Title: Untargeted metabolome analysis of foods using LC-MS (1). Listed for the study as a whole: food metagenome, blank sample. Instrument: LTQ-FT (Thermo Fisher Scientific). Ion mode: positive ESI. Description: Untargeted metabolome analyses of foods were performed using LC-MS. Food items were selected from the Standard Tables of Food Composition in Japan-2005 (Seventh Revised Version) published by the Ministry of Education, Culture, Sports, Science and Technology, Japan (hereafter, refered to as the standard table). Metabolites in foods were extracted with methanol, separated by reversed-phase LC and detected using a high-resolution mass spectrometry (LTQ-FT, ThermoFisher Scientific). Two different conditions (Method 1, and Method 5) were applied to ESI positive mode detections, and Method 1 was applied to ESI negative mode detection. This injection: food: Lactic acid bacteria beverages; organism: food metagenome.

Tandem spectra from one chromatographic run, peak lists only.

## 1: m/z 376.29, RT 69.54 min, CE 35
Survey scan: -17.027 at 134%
m/z,intensité
121.0936,9
141.0639,8
181.0343,11
188.9901,13
195.0446,15
201.0607,16
203.2572,7
206.9925,10
213.2425,19
217.2499,12
235.2777,19
248.1763,10
250.0852,23
255.1695,11
268.9416,7
293.2805,15
311.2548,11
312.7794,10
320.2764,21
322.3237,8
327.3728,50
341.1593,69
345.1454,44
348.2834,10
355.1873,30
358.8243,100
361.4273,13
366.9400,52

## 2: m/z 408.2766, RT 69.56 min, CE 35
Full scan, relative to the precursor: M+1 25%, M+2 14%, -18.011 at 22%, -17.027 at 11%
m/z,intensité
166.8053,24
235.0128,17
251.7534,10
269.3283,22
278.2385,45
285.2154,13
341.3943,21
345.1062,28
355.0257,98
359.1248,73
362.0930,11
370.0260,9
377.2466,43
390.2982,100
391.0340,35

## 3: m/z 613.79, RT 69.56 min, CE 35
m/z,intensité
195.2192,17
356.2236,22
397.1941,30
443.2095,44
483.4021,20
559.7361,41
596.2224,15
604.8743,100

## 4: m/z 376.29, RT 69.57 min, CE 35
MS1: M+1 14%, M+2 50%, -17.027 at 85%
m/z,intensité
122.9794,6
141.1078,11
166.9944,10
179.1691,7
180.9870,8
183.0735,17
193.1820,12
201.0693,14
206.9525,12
227.7496,13
263.3111,11
268.3339,6
273.1792,19
311.2416,13
312.3517,8
313.3521,5
320.3181,11
321.3802,15
322.6907,12
326.6899,12
327.3071,31
341.3181,97
345.0760,23
353.3587,6
356.3923,6
358.3250,100
359.0701,52
367.1379,16

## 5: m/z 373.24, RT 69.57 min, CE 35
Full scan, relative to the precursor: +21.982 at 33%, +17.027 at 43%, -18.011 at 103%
m/z,intensité
108.9545,5
162.9472,4
190.8424,6
225.2551,6
249.2042,4
259.9671,4
261.3075,9
264.0209,3
276.1346,4
279.0688,4
281.2994,15
282.7059,6
292.0713,4
295.0883,12
299.0196,3
305.2736,5
309.2101,6
312.2759,14
313.1022,9
314.8004,5
329.0993,4
337.2904,14
347.2117,4
350.4024,4
355.2247,100
356.0548,7
358.7192,5
364.4464,4

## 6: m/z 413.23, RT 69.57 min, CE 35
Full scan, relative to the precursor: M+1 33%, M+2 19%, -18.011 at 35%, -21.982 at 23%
m/z,intensité
207.0050,3
213.1574,4
215.1004,5
221.2443,4
226.1605,9
227.0639,8
235.2628,5
237.0931,6
248.0784,4
254.0201,5
257.1196,11
268.0011,5
269.0661,15
271.3045,5
282.0664,7
297.1961,4
301.2431,5
311.3306,8
319.3911,4
325.2955,11
327.2391,9
337.2095,4
339.2740,17
353.2262,14
355.1704,4
369.2348,3
395.3094,100
396.2691,10

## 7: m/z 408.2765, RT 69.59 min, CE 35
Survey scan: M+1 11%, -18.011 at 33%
m/z,intensité
144.9994,27
155.1534,38
200.9431,16
213.0123,8
237.2126,42
253.8006,32
267.2696,18
271.2881,11
351.1097,11
355.1934,88
359.3455,22
360.2913,25
371.1801,16
373.1836,15
385.1582,37
390.4041,100

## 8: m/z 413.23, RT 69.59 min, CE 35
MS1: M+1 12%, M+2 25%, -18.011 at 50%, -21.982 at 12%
m/z,intensité
124.9485,5
211.1098,8
229.2024,6
237.1778,6
240.2271,5
241.2097,4
243.1144,6
255.1104,9
263.3252,4
269.2070,7
276.0807,8
277.3080,4
283.1194,6
285.1246,6
291.2376,8
297.3591,4
298.0852,4
311.2570,17
313.2866,5
325.2679,15
327.1588,5
339.0782,7
341.2543,7
353.3048,5
355.1356,4
363.3770,7
367.7378,6
395.2690,100

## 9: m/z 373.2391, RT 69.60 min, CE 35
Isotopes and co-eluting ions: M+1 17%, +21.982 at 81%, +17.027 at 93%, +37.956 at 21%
m/z,intensité
163.1526,3
173.1220,15
187.1269,7
192.0772,3
197.0389,4
203.1436,7
209.0813,2
219.2130,3
228.7946,6
241.0045,3
248.9745,5
249.8470,3
281.2306,27
283.0566,8
298.1314,2
310.8937,6
323.2609,5
324.1655,9
328.9303,2
331.2788,4
337.4153,9
342.1400,7
355.1974,100
355.9495,18

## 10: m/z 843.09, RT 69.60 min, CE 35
m/z,intensité
370.2324,100
824.0262,99

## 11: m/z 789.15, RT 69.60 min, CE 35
m/z,intensité
346.2279,11
536.6619,32
656.6592,23
744.9644,25
767.9553,76
770.7147,17
776.1505,100

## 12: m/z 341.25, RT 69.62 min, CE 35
m/z,intensité
149.1743,3
161.1270,5
173.2037,2
175.1486,3
180.8533,2
183.1411,3
186.9648,6
189.0386,3
197.1115,4
213.1175,2
225.2468,2
252.8642,5
267.2580,3
295.1227,2
299.2861,5
310.3485,2
323.3108,100

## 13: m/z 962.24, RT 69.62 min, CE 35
m/z,intensité
944.8256,100

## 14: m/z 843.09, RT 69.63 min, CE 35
m/z,intensité
521.5350,100
530.3725,33
676.2454,71
734.1652,15

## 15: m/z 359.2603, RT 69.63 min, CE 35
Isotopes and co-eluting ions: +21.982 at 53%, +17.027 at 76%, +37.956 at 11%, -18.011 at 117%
m/z,intensité
150.9512,2
272.1126,3
296.0431,5
310.3633,6
315.2107,3
323.2880,11
324.2523,4
332.3824,2
341.2977,100
342.2694,4

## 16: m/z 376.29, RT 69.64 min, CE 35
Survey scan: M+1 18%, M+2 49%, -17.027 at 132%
m/z,intensité
113.0944,6
131.0458,4
140.9800,12
167.1273,18
169.1758,5
182.9214,13
184.7831,10
198.9940,8
201.0275,10
213.2200,11
215.0929,8
225.8208,12
250.9489,4
253.1805,5
270.7771,6
272.8793,11
274.2784,9
280.7174,10
282.2407,6
283.0630,7
305.3096,16
308.3209,16
323.3239,5
327.0045,49
335.0782,10
341.2755,100
358.1523,53
367.2789,9

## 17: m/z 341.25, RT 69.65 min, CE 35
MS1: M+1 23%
m/z,intensité
149.0903,2
223.1596,2
247.2076,4
287.1634,2
305.2935,2
323.3419,100

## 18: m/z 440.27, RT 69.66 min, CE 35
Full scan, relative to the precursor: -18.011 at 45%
m/z,intensité
147.1629,11
160.8916,23
175.0942,8
195.1291,11
197.1825,7
201.1547,70
259.0304,16
272.1940,25
277.2655,29
278.2965,49
346.6742,42
349.7186,30
380.8816,24
391.3579,26
405.0211,9
417.1448,11
422.2125,100
423.2677,23

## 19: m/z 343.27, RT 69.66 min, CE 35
m/z,intensité
211.2090,3
253.0491,3
307.1529,8
325.3268,100

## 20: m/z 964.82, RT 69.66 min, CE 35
m/z,intensité
277.9368,20
635.8248,28
820.6149,100
880.6974,51
906.7726,20
946.2162,16

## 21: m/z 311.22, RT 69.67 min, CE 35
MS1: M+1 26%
m/z,intensité
136.9917,2
163.1790,3
183.0856,2
185.0538,4
197.0083,4
209.1973,3
211.1815,3
241.1185,3
247.2713,4
251.1818,3
253.1522,6
257.2159,3
264.9775,6
268.0713,3
275.0624,9
293.1378,100
302.3414,2

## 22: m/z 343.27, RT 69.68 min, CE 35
m/z,intensité
307.1237,5
325.2455,100

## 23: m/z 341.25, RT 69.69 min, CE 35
m/z,intensité
247.2866,4
287.3145,2
305.2443,4
323.3016,100

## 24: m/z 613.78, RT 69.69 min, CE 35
m/z,intensité
301.8174,16
307.3239,36
439.1876,34
493.3143,86
599.3214,100

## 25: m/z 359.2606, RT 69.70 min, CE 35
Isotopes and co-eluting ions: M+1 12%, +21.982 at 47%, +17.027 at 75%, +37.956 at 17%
m/z,intensité
247.1641,3
285.0161,2
310.1987,7
318.0169,2
323.2961,12
328.1541,4
341.3138,100

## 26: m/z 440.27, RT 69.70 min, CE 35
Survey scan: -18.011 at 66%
m/z,intensité
137.0674,7
147.1501,23
149.0688,14
167.1264,19
185.1617,10
187.0750,10
195.1515,18
213.1984,32
227.1748,8
235.1998,48
238.2398,22
242.0757,11
262.0850,6
267.8198,46
339.0803,10
344.1667,7
349.1712,43
386.6996,15
392.4212,11
393.9703,17
403.8128,11
405.1214,47
410.8532,16
422.2190,100
423.1051,42

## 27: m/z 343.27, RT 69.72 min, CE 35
m/z,intensité
307.3345,6
325.2905,100

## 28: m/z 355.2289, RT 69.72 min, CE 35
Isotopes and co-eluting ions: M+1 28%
m/z,intensité
153.0923,3
179.0127,3
203.1023,10
205.1919,3
274.0054,5
293.2391,4
313.9786,27
337.2472,100

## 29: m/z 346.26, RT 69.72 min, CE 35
m/z,intensité
124.0352,19
125.0629,4
132.8964,19
135.1095,28
138.9389,9
163.1261,5
175.0552,13
176.0107,15
183.0506,5
191.1595,10
205.1207,22
207.2225,13
217.0486,5
224.8564,18
237.0898,12
239.1218,24
241.1956,5
255.8882,40
257.2871,24
279.3114,4
283.2219,6
293.2673,90
301.0092,30
304.8785,12
314.8586,41
317.0712,5
328.2896,100
329.0536,70

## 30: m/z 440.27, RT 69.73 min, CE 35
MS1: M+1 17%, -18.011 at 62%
m/z,intensité
147.0631,5
167.9195,7
173.1149,6
187.2204,3
201.2052,9
249.1686,8
250.0740,10
263.0033,9
277.3466,6
285.1401,3
298.1163,7
311.1216,10
329.2944,9
332.1188,8
339.2949,21
351.3715,8
353.2718,32
379.6880,13
386.1002,6
387.2495,19
394.3178,17
399.0881,8
402.7324,3
404.2321,7
405.1755,7
409.1402,4
422.1878,100
423.1925,40

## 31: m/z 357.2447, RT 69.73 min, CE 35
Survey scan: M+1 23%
m/z,intensité
201.0391,3
205.1702,2
247.0641,3
254.9804,3
276.9489,4
278.2546,3
295.2407,2
304.9720,4
310.3826,8
313.2587,9
323.2881,18
341.1974,100
348.9791,3

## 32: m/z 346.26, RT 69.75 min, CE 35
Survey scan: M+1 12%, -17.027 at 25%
m/z,intensité
139.9348,7
170.9155,6
179.1521,13
183.1396,10
190.1518,20
199.1579,6
221.0456,8
223.1467,20
225.0907,17
228.9965,6
247.2392,8
251.2684,18
254.8735,12
257.2470,22
261.2234,8
275.2527,46
290.2107,8
290.8729,8
293.2056,83
296.7218,27
297.3570,39
309.8118,14
310.7653,18
315.0661,47
325.6643,6
328.1879,100
329.1032,35
330.2776,12

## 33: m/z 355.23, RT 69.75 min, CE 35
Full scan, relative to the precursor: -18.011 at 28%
m/z,intensité
270.9644,2
281.0469,3
285.2361,2
313.7109,18
314.3692,8
318.9998,4
337.1561,100
337.7896,2

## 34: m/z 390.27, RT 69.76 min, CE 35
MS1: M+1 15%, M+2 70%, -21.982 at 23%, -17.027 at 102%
m/z,intensité
131.1621,2
143.0367,4
187.0648,5
195.0830,3
240.9828,2
283.0302,4
323.2201,2
341.2047,100
354.7394,9
355.3790,15
359.1069,14
372.1703,8
373.2095,26

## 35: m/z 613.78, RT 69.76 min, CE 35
m/z,intensité
271.0919,21
288.8703,15
304.2469,12
307.7850,37
314.0943,29
316.9562,15
338.0831,9
365.3585,41
379.0963,24
413.4276,10
433.4707,10
441.0892,34
442.2399,58
451.5173,17
470.2411,11
481.2698,14
482.3748,28
483.3623,8
499.1030,24
550.1156,13
551.4601,21
568.9936,12
570.7605,11
585.1635,50
589.7165,100
595.3613,46
596.4062,54
598.2639,16

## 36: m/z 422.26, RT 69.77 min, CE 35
m/z,intensité
140.9546,16
147.0184,45
165.1789,16
166.9801,50
171.8179,18
177.0327,20
206.2236,36
209.1930,23
251.1176,31
257.2452,27
285.3427,37
291.2682,16
295.2237,14
297.2927,15
299.1135,24
299.7655,31
309.3354,40
312.2956,27
337.2492,100
355.3333,34
356.7995,45
369.2152,34
372.3772,29
373.1739,38
391.2792,55
394.7274,68
404.2003,73
405.2850,57

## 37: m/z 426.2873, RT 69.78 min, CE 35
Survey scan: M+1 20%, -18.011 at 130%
m/z,intensité
149.1312,9
158.8835,10
161.1544,13
185.1802,9
191.0033,22
271.1450,11
284.9529,25
365.4140,10
380.1100,47
390.9470,14
408.1273,100

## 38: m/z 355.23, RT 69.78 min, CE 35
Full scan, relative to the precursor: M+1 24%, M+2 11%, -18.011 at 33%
m/z,intensité
225.2055,3
261.2866,4
295.3066,2
309.1760,2
311.1708,2
313.7596,22
319.2961,5
337.1885,100
337.9970,3
345.8795,5

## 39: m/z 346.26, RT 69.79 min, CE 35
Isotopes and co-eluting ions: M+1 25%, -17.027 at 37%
m/z,intensité
137.0856,16
142.8896,6
179.1036,8
185.1671,6
197.2175,9
207.0646,5
211.2215,9
217.0458,29
219.0960,11
223.1215,7
239.1377,32
243.0812,8
249.2952,5
254.9088,13
267.1158,11
269.1205,12
275.2818,46
276.2480,15
293.1628,52
297.0656,16
300.3568,5
306.1475,17
310.3767,31
314.8999,22
316.0247,5
327.2385,10
328.1424,100
329.0515,69

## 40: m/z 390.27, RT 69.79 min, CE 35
m/z,intensité
131.9013,2
142.9054,2
209.1434,5
254.7402,3
287.2560,4
294.6826,3
299.8095,4
323.2261,3
341.2515,100
342.2092,2
355.1376,40
359.1111,15
372.1835,13
373.0822,25

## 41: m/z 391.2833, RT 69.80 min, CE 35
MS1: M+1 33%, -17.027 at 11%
m/z,intensité
136.8203,4
148.9991,24
149.9588,38
151.0397,15
153.0530,4
155.0875,6
179.0506,8
191.0967,6
207.0997,8
257.1425,9
274.2836,7
276.2915,5
279.8145,32
282.0266,6
288.9958,5
291.3136,7
319.2516,4
323.0787,9
325.1680,7
342.2571,8
343.2498,100
346.2527,4
356.9511,18
361.2657,22
362.0334,6
374.2241,78
375.3494,19
383.0713,12

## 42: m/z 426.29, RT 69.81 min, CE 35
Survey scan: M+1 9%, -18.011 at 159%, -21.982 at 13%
m/z,intensité
211.0101,9
211.9570,17
256.2283,39
289.7243,38
312.3224,41
319.0015,26
321.1955,46
325.1178,28
334.6808,29
339.0959,56
369.4392,37
373.0264,46
385.1058,24
406.7055,64
408.1603,100
410.9611,19

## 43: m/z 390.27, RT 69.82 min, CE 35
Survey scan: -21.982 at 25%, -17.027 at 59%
m/z,intensité
236.2681,3
341.2583,100
349.0903,4
355.1915,54
359.2672,15
370.9231,3
372.1438,16
373.0510,23

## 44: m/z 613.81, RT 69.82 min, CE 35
m/z,intensité
189.0247,19
265.2487,30
338.2349,19
391.9766,21
415.3237,47
425.1077,46
443.2095,70
451.2941,100
456.8275,21
471.4244,54
476.4736,58
490.4575,44
524.0764,25
530.2141,31
534.2877,72
539.7408,26
553.8828,28
562.9648,20
565.7936,21
566.9559,71
568.7569,19
569.5700,70
577.8535,78
579.0132,41
595.4686,91
596.4266,92
597.2795,35
609.2253,20

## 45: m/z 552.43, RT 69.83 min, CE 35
m/z,intensité
273.1703,79
333.1736,100
342.8484,32
516.6629,81
521.0997,100
535.2543,32
550.8206,53

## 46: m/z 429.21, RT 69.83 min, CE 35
m/z,intensité
206.1681,28
217.1419,12
242.8437,23
271.1356,22
272.1478,11
284.1711,16
285.3047,24
298.9512,54
301.0394,13
302.2047,39
310.1575,15
312.3423,26
313.0992,17
316.2824,23
322.9673,14
327.2512,30
334.3077,11
339.1530,14
343.4222,10
357.2234,12
365.3312,14
368.9320,52
385.2267,29
393.1674,29
401.4865,19
411.2420,100
411.8455,19
413.4579,49

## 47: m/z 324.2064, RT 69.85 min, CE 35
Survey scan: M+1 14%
m/z,intensité
212.1372,2
268.1548,100

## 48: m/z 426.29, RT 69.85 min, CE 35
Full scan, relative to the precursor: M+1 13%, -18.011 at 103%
m/z,intensité
171.1474,6
211.1050,7
240.9922,7
247.0697,6
275.0122,4
279.2168,4
281.1683,5
311.3282,4
329.1133,5
337.2416,8
339.0398,15
342.0682,4
362.8921,13
365.4021,5
372.4521,12
377.4413,13
380.2427,27
385.2783,9
388.1258,11
389.9207,12
390.9622,8
395.0611,8
398.8767,5
402.9116,4
407.1582,10
408.2289,100
409.1687,72
416.8573,20

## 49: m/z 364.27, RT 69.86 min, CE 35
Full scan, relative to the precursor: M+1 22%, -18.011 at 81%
m/z,intensité
111.0790,13
141.0052,14
144.9350,10
147.0078,12
175.1629,20
185.1772,12
201.0453,9
211.0607,9
215.2178,12
233.1112,20
239.0696,8
251.1541,10
253.9542,11
259.3077,15
274.2490,26
277.2838,17
282.7579,13
286.9296,18
305.1576,55
306.2206,8
308.1534,14
310.3682,11
315.1284,20
328.9382,37
332.9950,18
346.1489,100
347.2176,94
355.1885,16

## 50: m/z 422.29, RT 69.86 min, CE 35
m/z,intensité
143.1033,17
183.2052,56
187.1067,17
209.2009,16
215.0256,40
225.2001,14
257.1064,16
260.8105,17
265.2130,44
269.2518,26
275.0038,11
283.1542,30
293.3435,11
319.1785,23
329.1562,22
331.7421,45
337.3647,54
355.1515,64
357.2000,16
359.3840,46
361.9720,11
368.7478,11
372.7032,17
387.0631,33
398.7865,68
402.1370,18
404.2995,100
405.3388,17

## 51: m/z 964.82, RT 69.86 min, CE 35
m/z,intensité
451.9120,100
681.7668,83
